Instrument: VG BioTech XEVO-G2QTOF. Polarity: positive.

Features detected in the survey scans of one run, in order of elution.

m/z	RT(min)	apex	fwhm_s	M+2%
297.085	11.00	3.7e2	1	-
159.116	11.00	3.5e2	2	-
702.538	11.00	5.3e2	4	-
182.126	11.00	8.1e2	2	-
429.089	11.00	3.9e2	2	-
509.412	11.00	3.6e2	1	-
380.338	11.01	5.8e2	2	-
408.335	11.01	5.5e2	2	-
371.104	11.01	3.8e2	2	-
446.118	11.01	3.5e2	1	-
182.189	11.01	3.5e2	1	-
195.123	11.01	3.4e2	2	-
354.285	11.01	6.1e2	1	-
661.408	11.01	5.8e2	1	-
554.465	11.01	5.3e2	3	-
658.524	11.01	4.3e2	1	-
89.061	11.01	3.9e2	1	-
275.258	11.01	3.5e2	2	-
364.346	11.01	6.7e2	2	-
136.022	11.01	4.6e2	2	-
111.091	11.01	3.8e2	1	-
380.331	11.01	6.4e2	1	-
468.376	11.01	5.4e2	1	-
446.123	11.01	3.7e2	1	-
378.331	11.01	4.5e2	1	-
223.066	11.01	4.4e2	1	-
125.063	11.01	4.2e2	1	-
439.381	11.01	4.1e2	3	-
174.126	11.02	6.9e2	2	-
102.092	11.02	4.8e2	6	-
571.463	11.02	3.6e2	1	-
133.083	11.02	3.5e2	1	-
283.264	11.02	3.4e2	3	-
151.098	11.02	7.3e2	3	-
179.063	11.02	3.9e2	1	-
439.389	11.02	3.7e2	1	-
316.201	11.02	6.3e2	1	-
382.320	11.02	4.7e2	2	-
199.184	11.02	4.2e2	1	-
658.512	11.02	6.7e2	4	-
